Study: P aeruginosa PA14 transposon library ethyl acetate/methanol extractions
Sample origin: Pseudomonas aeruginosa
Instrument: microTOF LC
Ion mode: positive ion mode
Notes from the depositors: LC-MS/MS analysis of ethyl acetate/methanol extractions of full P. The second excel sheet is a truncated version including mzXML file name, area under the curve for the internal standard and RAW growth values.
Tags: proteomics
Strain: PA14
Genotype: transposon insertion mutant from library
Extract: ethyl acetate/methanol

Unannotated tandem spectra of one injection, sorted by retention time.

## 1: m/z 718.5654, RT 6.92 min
83.091; 46 | 95.084; 64 | 124.020; 48 | 125.094; 50 | 135.117; 105 | 137.133; 58 | 151.139; 50 | 164.010; 48 | 167.184; 50 | 205.193; 39 | 207.179; 48 | 222.232; 44 | 237.106; 53 | 239.299; 46 | 265.253; 48 | 277.139; 62 | 280.129; 48 | 280.257; 50 | 282.277; 190 | 285.122; 42 | 308.300; 85 | 313.270; 55 | 314.277; 42 | 321.139; 78 | 339.287; 74 | 340.297; 41 | 482.301; 41 | 502.326; 39 | 575.492; 131 | 576.500; 101 | 577.522; 999 | 578.522; 243 | 579.517; 99 | 643.301; 60 | 683.252; 58 | 715.467; 42

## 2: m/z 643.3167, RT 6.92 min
235.029; 706 | 250.181; 585 | 260.165; 999 | 268.183; 463 | 283.263; 536 | 285.273; 682 | 289.205; 463 | 311.290; 633 | 312.303; 487 | 356.693; 536 | 382.769; 658 | 615.321; 706

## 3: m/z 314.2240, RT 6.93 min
93.056; 213 | 146.058; 359 | 147.061; 404 | 159.069; 393 | 172.074; 359 | 174.049; 236 | 175.063; 865 | 176.058; 460 | 182.055; 337 | 184.080; 561 | 186.057; 999 | 187.065; 168 | 188.071; 584 | 189.088; 483 | 198.097; 258 | 227.104; 326 | 228.104; 292 | 230.121; 292 | 271.187; 213 | 296.342; 236 | 300.113; 225 | 312.200; 483

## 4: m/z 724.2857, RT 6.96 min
97.102; 34 | 226.948; 30 | 272.216; 35 | 295.011; 37 | 300.709; 30 | 333.034; 30 | 351.140; 33 | 399.080; 35 | 415.107; 74 | 417.112; 50 | 459.289; 35 | 479.058; 30 | 493.159; 46 | 563.183; 31 | 627.177; 59 | 628.177; 35 | 636.962; 52 | 667.208; 143 | 668.207; 85 | 669.211; 69 | 670.200; 43 | 683.232; 999 | 684.237; 280 | 685.230; 328 | 686.237; 53 | 721.372; 35

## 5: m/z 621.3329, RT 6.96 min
143.095; 104 | 147.022; 171 | 159.082; 155 | 197.123; 76 | 205.043; 104 | 211.050; 62 | 215.069; 67 | 215.141; 180 | 223.053; 858 | 227.094; 69 | 231.078; 115 | 241.065; 134 | 241.196; 76 | 253.109; 65 | 267.108; 78 | 271.206; 438 | 272.206; 168 | 279.114; 999 | 280.104; 106 | 281.127; 62 | 286.204; 62 | 289.172; 67 | 297.132; 78 | 310.312; 76 | 335.180; 277 | 370.093; 83 | 397.063; 67 | 453.121; 420 | 454.121; 97 | 456.806; 67 | 509.186; 598 | 510.187; 351 | 565.261; 99 | 576.367; 76 | 618.422; 67 | 619.358; 99

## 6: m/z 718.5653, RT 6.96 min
81.071; 48 | 94.067; 70 | 95.082; 44 | 111.115; 48 | 124.133; 33 | 125.129; 52 | 134.060; 43 | 165.032; 62 | 167.143; 59 | 192.167; 30 | 205.202; 35 | 240.246; 49 | 265.268; 43 | 271.145; 38 | 282.288; 127 | 283.273; 33 | 308.302; 52 | 309.296; 49 | 313.272; 38 | 328.224; 48 | 339.294; 97 | 379.148; 36 | 393.315; 33 | 433.105; 46 | 566.266; 35 | 573.463; 33 | 574.471; 33 | 575.502; 36 | 576.505; 38 | 577.096; 33 | 577.518; 999 | 578.529; 266 | 579.529; 68 | 580.543; 38 | 668.205; 36

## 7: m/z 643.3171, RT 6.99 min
172.081; 466 | 196.110; 383 | 250.176; 999 | 280.127; 350 | 283.272; 366 | 284.265; 416 | 286.176; 350 | 309.121; 383 | 413.267; 516 | 510.187; 333 | 543.445; 433 | 559.384; 366 | 576.227; 400 | 640.172; 300

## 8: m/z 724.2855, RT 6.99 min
279.117; 47 | 333.039; 67 | 359.043; 52 | 361.044; 46 | 381.062; 31 | 399.083; 45 | 401.075; 35 | 415.114; 62 | 417.113; 46 | 433.122; 42 | 493.150; 80 | 549.212; 57 | 627.150; 46 | 629.169; 60 | 667.199; 123 | 668.196; 46 | 669.201; 84 | 683.233; 999 | 684.235; 362 | 685.229; 432 | 686.239; 98 | 687.222; 45

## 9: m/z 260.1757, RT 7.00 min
118.073; 158 | 130.067; 168 | 146.061; 442 | 147.068; 857 | 148.075; 142 | 149.077; 137 | 172.076; 336 | 175.067; 999 | 176.071; 184 | 186.043; 121 | 188.068; 415 | 200.066; 105 | 218.079; 137 | 258.136; 221

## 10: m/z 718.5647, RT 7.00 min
85.105; 67 | 95.089; 82 | 97.101; 70 | 109.108; 52 | 111.114; 52 | 123.126; 72 | 137.139; 60 | 151.146; 85 | 153.088; 65 | 163.149; 67 | 164.148; 52 | 205.201; 62 | 239.237; 155 | 260.163; 52 | 265.249; 147 | 280.259; 70 | 287.180; 92 | 308.311; 77 | 309.301; 67 | 311.254; 70 | 313.282; 82 | 314.275; 145 | 326.183; 70 | 330.282; 65 | 339.292; 97 | 340.225; 62 | 556.584; 62 | 574.515; 57 | 575.499; 147 | 576.518; 55 | 577.518; 999 | 578.524; 745 | 579.521; 112 | 580.534; 65 | 593.444; 77 | 627.041; 112

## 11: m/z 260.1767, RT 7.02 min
133.057; 56 | 143.053; 76 | 146.057; 174 | 147.070; 197 | 148.066; 76 | 159.079; 87 | 161.051; 59 | 172.072; 93 | 175.061; 999 | 176.073; 48 | 184.080; 68 | 186.058; 341 | 188.072; 132 | 189.086; 160 | 190.086; 99 | 201.076; 82 | 202.085; 87 | 228.131; 110 | 258.141; 90

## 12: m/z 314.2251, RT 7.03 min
115.045; 294 | 142.063; 273 | 146.057; 200 | 159.053; 358 | 174.051; 484 | 175.062; 999 | 176.075; 284 | 186.057; 305 | 201.085; 284 | 202.089; 242 | 216.096; 526 | 228.102; 273 | 230.128; 305 | 272.214; 200 | 296.334; 252 | 312.104; 231 | 312.193; 842 | 312.322; 200

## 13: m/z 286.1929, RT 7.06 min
129.058; 63 | 144.084; 56 | 146.058; 54 | 147.067; 175 | 158.064; 49 | 159.075; 45 | 160.091; 59 | 168.057; 59 | 174.052; 61 | 175.062; 999 | 176.062; 98 | 182.087; 38 | 184.080; 42 | 185.084; 63 | 186.054; 715 | 187.056; 142 | 188.068; 379 | 189.077; 201 | 192.068; 47 | 198.093; 152 | 199.065; 37 | 200.076; 98 | 202.079; 114 | 207.223; 37 | 212.123; 77 | 214.092; 45 | 215.086; 51 | 216.106; 54 | 224.105; 51 | 240.135; 37 | 284.318; 59

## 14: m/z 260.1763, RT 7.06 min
104.048; 90 | 120.047; 55 | 146.059; 117 | 147.067; 269 | 159.067; 128 | 175.063; 999 | 176.068; 64 | 186.057; 197 | 187.062; 136 | 188.074; 269 | 200.074; 52 | 258.143; 67

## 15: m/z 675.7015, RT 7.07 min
75.924; 39 | 93.077; 48 | 95.084; 99 | 96.086; 40 | 97.099; 109 | 98.102; 50 | 101.078; 42 | 107.086; 134 | 114.085; 79 | 125.098; 91 | 128.105; 98 | 135.116; 97 | 137.131; 46 | 149.131; 44 | 153.127; 52 | 156.160; 46 | 185.214; 46 | 198.188; 51 | 199.173; 48 | 222.239; 72 | 226.219; 46 | 239.237; 42 | 254.247; 102 | 282.278; 48 | 284.248; 47 | 286.189; 56 | 303.304; 134 | 310.376; 47 | 321.315; 416 | 322.317; 97 | 338.344; 999 | 339.345; 346 | 340.340; 56 | 406.451; 42 | 432.995; 43 | 597.920; 44

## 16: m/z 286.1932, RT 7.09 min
91.049; 40 | 146.059; 124 | 147.072; 70 | 159.061; 92 | 162.059; 33 | 174.051; 37 | 175.062; 838 | 176.065; 110 | 184.079; 44 | 186.056; 999 | 187.058; 68 | 188.069; 287 | 189.065; 47 | 190.086; 33 | 198.083; 43 | 200.072; 71 | 201.078; 141 | 202.087; 86 | 203.115; 35 | 214.082; 58 | 227.169; 38 | 240.136; 56 | 254.152; 30 | 284.323; 63

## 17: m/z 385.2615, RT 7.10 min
84.987; 43 | 102.011; 142 | 102.997; 48 | 118.977; 38 | 160.994; 603 | 273.121; 999 | 274.118; 120 | 288.206; 40 | 324.330; 30 | 342.201; 38 | 368.363; 40

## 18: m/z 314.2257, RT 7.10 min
146.064; 240 | 147.068; 403 | 158.056; 211 | 158.152; 278 | 162.055; 240 | 175.065; 999 | 176.066; 221 | 186.087; 461 | 187.058; 259 | 188.072; 816 | 189.077; 211 | 192.069; 538 | 196.073; 182 | 226.085; 403 | 268.170; 317 | 296.327; 269 | 297.081; 230 | 298.334; 202 | 300.231; 202 | 312.196; 682 | 312.325; 432

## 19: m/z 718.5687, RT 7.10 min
67.058; 61 | 69.072; 105 | 96.101; 77 | 109.101; 110 | 113.098; 55 | 121.104; 69 | 124.018; 69 | 137.131; 105 | 142.041; 74 | 149.131; 69 | 165.161; 146 | 195.182; 77 | 219.067; 74 | 228.150; 80 | 239.238; 358 | 257.254; 80 | 265.250; 105 | 266.261; 66 | 282.283; 74 | 283.289; 77 | 286.175; 96 | 298.279; 69 | 313.270; 311 | 314.274; 61 | 316.118; 52 | 321.273; 91 | 322.290; 74 | 339.279; 99 | 340.305; 61 | 460.256; 66 | 575.501; 182 | 577.342; 69 | 577.513; 999 | 578.509; 399 | 579.517; 88 | 590.417; 77

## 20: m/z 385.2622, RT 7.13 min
102.012; 263 | 118.976; 105 | 160.994; 811 | 162.000; 57 | 162.985; 47 | 231.092; 36 | 273.121; 999 | 274.122; 138 | 275.118; 47

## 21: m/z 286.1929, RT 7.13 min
133.057; 41 | 143.061; 39 | 144.084; 38 | 146.057; 123 | 147.068; 103 | 148.043; 33 | 159.072; 53 | 161.083; 50 | 162.056; 35 | 175.064; 999 | 184.080; 33 | 186.055; 914 | 187.061; 72 | 188.071; 364 | 189.083; 112 | 190.082; 34 | 197.092; 38 | 198.087; 72 | 199.102; 68 | 200.069; 99 | 201.076; 57 | 202.086; 39 | 202.162; 65 | 221.139; 42 | 228.131; 33 | 230.109; 37 | 240.146; 63 | 284.292; 72

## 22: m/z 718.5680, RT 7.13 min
69.072; 65 | 83.083; 53 | 85.099; 77 | 95.083; 59 | 97.101; 63 | 121.100; 67 | 151.146; 59 | 174.017; 61 | 221.224; 63 | 237.221; 53 | 239.237; 55 | 247.240; 69 | 265.256; 77 | 282.274; 211 | 283.272; 63 | 308.303; 87 | 313.275; 53 | 339.296; 47 | 340.306; 43 | 394.261; 43 | 510.353; 73 | 562.401; 51 | 563.536; 41 | 575.479; 104 | 576.505; 47 | 577.519; 999 | 578.520; 309 | 579.550; 69 | 696.655; 41

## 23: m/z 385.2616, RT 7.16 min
71.083; 32 | 102.014; 170 | 104.012; 35 | 118.982; 33 | 126.039; 34 | 160.996; 531 | 162.993; 58 | 273.120; 999 | 274.127; 109 | 297.335; 30 | 297.951; 33 | 368.352; 32

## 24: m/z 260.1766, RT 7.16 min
104.055; 33 | 130.066; 34 | 135.109; 43 | 146.055; 67 | 147.068; 318 | 148.070; 50 | 156.083; 33 | 159.067; 31 | 175.064; 999 | 176.063; 102 | 184.072; 36 | 186.055; 50 | 188.074; 96 | 202.081; 35 | 245.909; 40 | 258.153; 51

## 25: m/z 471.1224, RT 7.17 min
116.052; 64 | 123.119; 67 | 128.155; 138 | 172.114; 642 | 173.118; 104 | 184.886; 87 | 204.089; 71 | 216.970; 74 | 268.077; 81 | 311.297; 310 | 312.290; 101 | 313.311; 71 | 328.337; 64 | 360.383; 77 | 365.118; 87 | 368.348; 504 | 369.353; 91 | 394.375; 155 | 395.161; 64 | 413.370; 77 | 427.343; 67 | 468.430; 87 | 469.383; 999

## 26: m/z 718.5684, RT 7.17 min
69.072; 58 | 93.068; 40 | 135.115; 66 | 151.152; 62 | 163.145; 53 | 211.086; 46 | 238.224; 58 | 239.232; 83 | 247.237; 94 | 251.175; 48 | 265.251; 67 | 266.269; 50 | 278.232; 48 | 308.297; 48 | 310.243; 40 | 311.258; 43 | 314.320; 58 | 339.273; 46 | 437.212; 53 | 552.516; 32 | 575.509; 126 | 576.502; 99 | 577.515; 999 | 578.528; 294 | 579.525; 38 | 580.534; 42

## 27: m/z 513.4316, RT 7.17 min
109.101; 874 | 172.134; 999 | 177.106; 770 | 244.134; 541 | 252.186; 687 | 258.151; 312 | 260.163; 645 | 286.187; 645 | 290.201; 603 | 309.278; 520 | 336.707; 832 | 371.147; 583 | 423.291; 437 | 471.096; 500 | 477.857; 520 | 510.518; 437 | 510.865; 437 | 511.403; 416

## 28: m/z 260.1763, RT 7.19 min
119.072; 43 | 146.059; 149 | 147.067; 136 | 158.064; 53 | 162.056; 43 | 169.084; 39 | 175.062; 999 | 176.068; 108 | 186.105; 34 | 187.059; 74 | 188.069; 217 | 189.072; 34 | 200.103; 42 | 258.147; 64

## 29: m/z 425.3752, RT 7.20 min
157.144; 234 | 217.110; 247 | 326.205; 234 | 346.164; 271 | 361.315; 345 | 392.214; 234 | 409.298; 234 | 422.373; 271 | 423.323; 999

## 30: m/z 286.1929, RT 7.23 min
132.045; 32 | 133.053; 49 | 142.062; 33 | 146.062; 122 | 147.071; 69 | 148.067; 36 | 159.063; 41 | 163.056; 31 | 173.061; 33 | 174.059; 96 | 175.064; 726 | 176.072; 45 | 184.083; 34 | 186.057; 999 | 187.054; 106 | 188.072; 164 | 189.078; 90 | 198.096; 34 | 199.066; 32 | 200.075; 85 | 202.089; 69 | 214.090; 52 | 215.115; 32 | 242.156; 33 | 246.159; 31 | 284.327; 41

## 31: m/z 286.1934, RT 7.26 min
104.055; 33 | 146.061; 110 | 147.069; 92 | 158.065; 33 | 159.068; 51 | 161.044; 42 | 174.057; 71 | 175.063; 600 | 176.072; 131 | 177.067; 54 | 185.115; 34 | 186.058; 999 | 187.059; 223 | 188.074; 161 | 189.080; 72 | 197.846; 45 | 198.088; 40 | 200.075; 81 | 201.084; 58 | 202.087; 105 | 214.089; 35 | 284.165; 37

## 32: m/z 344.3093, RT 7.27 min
122.096; 395 | 158.081; 259 | 175.063; 555 | 176.076; 308 | 188.072; 247 | 230.178; 247 | 240.237; 617 | 244.165; 555 | 245.172; 259 | 260.206; 247 | 289.248; 358 | 312.235; 271 | 314.253; 999 | 315.249; 247 | 326.368; 370 | 328.252; 543 | 329.045; 247 | 329.261; 641 | 330.272; 321 | 342.255; 419

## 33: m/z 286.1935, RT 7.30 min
146.061; 102 | 147.071; 78 | 159.071; 58 | 161.052; 30 | 174.058; 52 | 175.065; 612 | 176.071; 56 | 179.980; 30 | 182.098; 33 | 184.073; 100 | 186.057; 999 | 187.061; 69 | 188.073; 172 | 188.895; 31 | 189.079; 33 | 190.079; 41 | 199.094; 30 | 200.074; 96 | 202.082; 61 | 241.146; 30

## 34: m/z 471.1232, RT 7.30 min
116.053; 302 | 172.117; 999 | 181.093; 155 | 254.256; 80 | 260.164; 84 | 311.301; 105 | 368.350; 76 | 468.452; 147 | 469.346; 185 | 469.494; 113 | 471.126; 109

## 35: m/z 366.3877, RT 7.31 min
82.990; 59 | 102.094; 103 | 179.109; 76 | 240.266; 79 | 284.296; 999 | 285.309; 47

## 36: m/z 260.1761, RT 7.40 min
119.072; 119 | 146.062; 165 | 147.070; 596 | 158.065; 199 | 159.068; 193 | 162.909; 114 | 170.056; 125 | 175.065; 999 | 186.065; 142 | 188.072; 431 | 189.083; 153 | 190.061; 210 | 190.835; 125 | 198.088; 261 | 258.142; 187

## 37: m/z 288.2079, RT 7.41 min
130.060; 51 | 146.063; 72 | 150.998; 67 | 159.068; 194 | 168.083; 58 | 172.073; 47 | 174.064; 69 | 175.064; 821 | 185.086; 63 | 186.054; 422 | 188.072; 320 | 200.066; 203 | 202.111; 74 | 203.098; 78 | 228.142; 45 | 230.120; 45 | 285.960; 74 | 286.181; 999

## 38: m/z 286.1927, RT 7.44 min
119.073; 97 | 146.065; 266 | 147.061; 114 | 158.057; 92 | 159.068; 74 | 162.056; 97 | 174.057; 126 | 175.062; 604 | 176.059; 72 | 186.056; 999 | 187.064; 129 | 188.071; 441 | 189.070; 83 | 199.058; 60 | 202.087; 74 | 203.098; 66 | 216.145; 83 | 226.087; 57 | 240.236; 57 | 256.201; 89 | 284.333; 129

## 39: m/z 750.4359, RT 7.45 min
147.123; 65 | 387.207; 62 | 449.141; 57 | 615.493; 49 | 654.322; 72 | 655.333; 72 | 693.343; 140 | 694.349; 75 | 695.330; 75 | 709.387; 999 | 710.386; 194 | 711.381; 264 | 712.390; 194 | 718.563; 70 | 731.676; 57

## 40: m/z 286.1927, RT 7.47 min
130.068; 181 | 146.066; 254 | 147.069; 336 | 162.048; 155 | 174.064; 98 | 175.061; 839 | 177.033; 160 | 186.059; 880 | 188.071; 999 | 189.079; 192 | 214.088; 207 | 228.133; 171 | 284.293; 145
